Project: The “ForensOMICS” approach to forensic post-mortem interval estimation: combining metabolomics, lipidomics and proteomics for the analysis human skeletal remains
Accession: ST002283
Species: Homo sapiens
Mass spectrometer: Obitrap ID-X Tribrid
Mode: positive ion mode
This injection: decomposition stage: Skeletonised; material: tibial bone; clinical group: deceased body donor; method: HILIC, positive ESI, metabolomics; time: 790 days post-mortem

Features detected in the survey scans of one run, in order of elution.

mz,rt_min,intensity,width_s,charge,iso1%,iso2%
198.123,2.88,7.4e4,6,-,-,-
532.333,2.88,6.3e4,10,-,-,-
755.946,2.88,6.1e4,6,-,-,-
238.079,2.88,5.7e4,4,-,-,-
517.324,2.90,1.4e5,6,3,60,-
276.154,2.90,1.3e5,3,-,-,-
502.983,2.90,1.0e5,4,-,-,-
379.248,2.90,4.8e4,7,-,-,-
612.759,2.90,4.7e4,5,-,-,-
345.230,2.90,4.5e4,11,-,-,-
173.462,2.91,1.6e5,5,-,-,-
399.357,2.91,1.5e5,4,-,-,-
142.049,2.91,1.3e5,4,-,-,-
199.071,2.91,1.1e5,5,-,-,-
114.054,2.91,1.1e5,4,-,-,-
547.010,2.91,8.3e4,2,-,-,-
269.052,2.91,7.5e4,3,-,-,-
298.164,2.91,6.3e4,4,-,-,-
184.985,2.91,6.1e4,25,-,-,-
784.487,2.91,5.9e4,10,-,-,-
203.102,2.91,5.3e4,4,-,-,-
171.076,2.91,5.0e4,3,-,-,-
130.086,2.91,1.1e5,4,-,-,-
142.086,2.91,7.1e4,5,-,-,-
202.118,2.91,5.4e4,6,-,-,-
531.999,2.92,7.3e4,6,-,-,-
221.107,2.92,6.2e4,4,-,-,-
173.460,2.93,2.4e5,3,-,-,-
124.039,2.93,1.8e5,4,-,-,-
282.278,2.93,9.6e4,4,-,-,-
269.073,2.93,5.7e4,3,-,-,-
300.289,2.94,1.3e5,4,-,-,-
328.186,2.94,1.3e5,5,-,-,-
887.052,2.94,6.8e4,7,-,-,-
351.165,2.94,4.4e4,4,-,-,-
220.117,2.95,2.6e5,5,-,-,-
155.081,2.95,2.1e5,5,-,-,-
236.164,2.95,1.1e5,7,-,-,-
350.168,2.95,9.0e4,5,-,-,-
206.165,2.95,5.8e4,4,-,-,-
308.121,2.96,1.2e5,4,-,-,-
302.170,2.96,1.0e5,5,-,-,-
343.160,2.97,2.3e5,4,1,20,-
286.139,2.97,2.2e5,3,-,-,-
365.143,2.97,1.9e5,4,-,-,-
324.152,2.97,8.7e4,5,-,-,-
239.100,2.97,7.4e4,4,-,-,-
612.055,2.98,1.9e5,6,-,-,-
286.175,2.98,1.7e5,5,-,-,-
300.154,2.98,1.7e5,3,-,-,-
254.113,2.98,1.4e5,5,-,-,-
308.157,2.98,1.0e5,6,-,-,-
227.186,2.98,8.7e4,4,-,-,-
160.096,2.98,7.9e4,5,-,-,-
344.192,2.98,6.5e4,3,-,-,-
430.264,2.98,6.4e4,3,-,-,-
388.219,2.98,6.2e4,3,-,-,-
252.095,2.98,6.1e4,3,-,-,-
323.174,2.98,5.4e4,3,-,-,-
320.160,2.98,4.9e4,3,-,-,-
183.076,2.98,4.5e4,6,-,-,-
951.587,2.99,1.6e5,4,2,112,-
322.136,2.99,8.5e4,3,-,-,-
393.209,2.99,7.7e4,5,-,-,-
358.207,2.99,5.6e4,3,-,-,-
929.574,3.00,3.1e5,3,2,85,-
244.226,3.00,2.8e5,3,1,19,-
669.753,3.00,2.5e5,7,3,69,-
792.561,3.00,1.9e5,3,-,-,-
335.168,3.00,1.5e5,3,-,-,-
973.600,3.00,1.5e5,3,2,73,-
684.428,3.00,1.5e5,6,-,-,-
756.532,3.00,1.4e5,3,-,-,-
721.505,3.00,1.1e5,3,-,-,-
371.240,3.00,1.1e5,2,-,-,-
822.070,3.00,1.0e5,10,-,-,-
349.183,3.00,9.7e4,4,-,-,-
256.128,3.00,9.4e4,6,-,-,-
996.115,3.00,8.8e4,5,2,62,-
421.169,3.00,8.6e4,5,-,-,-
423.184,3.00,8.5e4,4,-,-,-
199.122,3.00,8.2e4,2,-,-,-
622.439,3.00,7.8e4,5,-,-,-
399.187,3.00,7.3e4,2,-,-,-
250.110,3.00,7.0e4,3,-,-,-
866.095,3.00,7.0e4,3,-,-,-
923.636,3.00,6.8e4,6,-,-,-
324.116,3.00,6.4e4,3,-,-,-
187.107,3.00,6.2e4,6,-,-,-
735.020,3.00,5.1e4,7,-,-,-
507.074,3.00,4.6e4,3,-,-,-
789.610,3.00,4.5e4,3,-,-,-
242.149,3.01,3.3e5,4,-,-,-
214.118,3.01,1.6e5,4,-,-,-
483.291,3.01,1.1e5,3,-,-,-
264.131,3.01,8.9e4,5,-,-,-
321.153,3.01,8.4e4,8,-,-,-
143.081,3.01,7.7e4,4,-,-,-
253.115,3.01,4.9e4,8,-,-,-
299.170,3.02,1.0e5,5,-,-,-
409.169,3.02,4.9e4,3,-,-,-
304.128,3.03,6.3e4,5,-,-,-
684.763,3.04,1.1e5,6,3,75,-
406.205,3.04,6.4e4,6,-,-,-
401.242,3.04,6.2e4,6,-,-,-
146.094,3.04,5.9e4,3,-,-,-
343.137,3.04,5.6e4,4,-,-,-
156.113,3.06,1.9e5,4,-,-,-
323.132,3.06,9.3e4,5,-,-,-
371.326,3.07,3.1e5,5,1,22,-
420.221,3.07,1.7e5,5,1,28,-
243.169,3.07,1.6e5,6,-,-,-
449.200,3.07,8.4e4,5,-,-,-
699.438,3.07,7.8e4,9,-,-,-
170.092,3.07,7.5e4,3,-,-,-
264.095,3.07,5.7e4,4,-,-,-
242.113,3.07,4.5e4,5,-,-,-
301.150,3.08,7.0e4,6,-,-,-
394.205,3.09,1.3e5,4,-,-,-
258.144,3.09,8.5e4,5,-,-,-
399.062,3.09,6.5e4,4,-,-,-
449.239,3.10,1.2e5,4,-,-,-
398.239,3.10,1.2e5,6,-,-,-
383.240,3.10,1.1e5,3,-,-,-
296.123,3.10,7.5e4,5,-,-,-
332.220,3.10,6.5e4,3,-,-,-
221.107,3.10,6.3e4,4,-,-,-
268.127,3.10,5.5e4,8,-,-,-
428.214,3.10,5.1e4,2,-,-,-
312.154,3.10,4.7e4,7,-,-,-
537.534,3.10,4.6e4,36,-,-,-
377.326,3.10,4.4e4,59,-,-,-
245.149,3.11,2.9e5,6,-,-,-
335.168,3.11,2.8e5,3,-,-,-
313.150,3.11,2.7e5,3,-,-,-
136.112,3.11,2.3e5,3,-,-,-
427.218,3.11,2.2e5,4,-,-,-
421.205,3.11,2.0e5,3,-,-,-
367.197,3.11,1.9e5,5,-,-,-
340.259,3.11,1.8e5,5,-,-,-
313.186,3.11,1.7e5,3,-,-,-
355.197,3.11,1.7e5,4,-,-,-
321.075,3.11,1.6e5,6,-,-,-
335.131,3.11,1.5e5,3,-,-,-
529.223,3.11,1.3e5,4,-,-,-
372.224,3.11,1.2e5,5,-,-,-
273.084,3.11,1.2e5,2,-,-,-
112.075,3.11,1.1e5,4,-,-,-
472.275,3.11,1.1e5,4,-,-,-
381.213,3.11,1.1e5,2,-,-,-
444.281,3.11,1.0e5,3,-,-,-
384.224,3.11,1.0e5,8,-,-,-
310.137,3.11,9.6e4,5,-,-,-
322.137,3.11,9.5e4,4,-,-,-
395.191,3.11,9.1e4,4,-,-,-
229.117,3.11,8.2e4,5,-,-,-
357.212,3.11,8.1e4,8,-,-,-
230.149,3.11,7.8e4,3,-,-,-
423.184,3.11,7.7e4,3,-,-,-
173.091,3.11,7.6e4,5,-,-,-
180.101,3.11,7.3e4,3,-,-,-
269.112,3.11,7.3e4,3,-,-,-
213.123,3.11,7.2e4,5,-,-,-
345.213,3.11,7.1e4,5,-,-,-
358.244,3.11,6.7e4,3,-,-,-
295.138,3.11,6.7e4,3,-,-,-
457.276,3.11,6.7e4,3,-,-,-
539.843,3.11,5.8e4,6,-,-,-
458.260,3.11,5.8e4,9,-,-,-
409.206,3.11,5.8e4,6,-,-,-
367.160,3.11,5.7e4,9,-,-,-
699.104,3.11,5.6e4,9,-,-,-
129.102,3.11,4.7e4,11,-,-,-
227.102,3.11,4.6e4,10,-,-,-
399.223,3.12,3.0e5,3,-,-,-
578.336,3.12,2.4e5,6,1,32,-
296.159,3.12,2.3e5,3,-,-,-
622.362,3.12,2.2e5,5,1,31,-
192.138,3.12,2.0e5,5,-,-,-
140.070,3.12,1.8e5,3,-,-,-
666.389,3.12,1.6e5,5,1,26,-
185.091,3.12,1.5e5,6,-,-,-
265.115,3.12,1.4e5,5,-,-,-
309.152,3.12,1.4e5,7,-,-,-
157.097,3.12,1.3e5,3,-,-,-
288.191,3.12,1.3e5,3,-,-,-
401.202,3.12,1.2e5,5,-,-,-
167.081,3.12,1.2e5,4,-,-,-
710.414,3.12,1.2e5,5,-,-,-
199.107,3.12,1.1e5,4,-,-,-
328.186,3.12,1.1e5,4,-,-,-
329.181,3.12,9.9e4,3,-,-,-
127.122,3.12,9.6e4,4,-,-,-
149.070,3.12,8.7e4,5,-,-,-
419.315,3.12,8.7e4,7,-,-,-
110.060,3.12,8.6e4,4,-,-,-
771.349,3.12,7.9e4,3,-,-,-
268.165,3.12,7.7e4,4,-,-,-
178.122,3.12,6.9e4,11,-,-,-
272.160,3.12,6.6e4,4,-,-,-
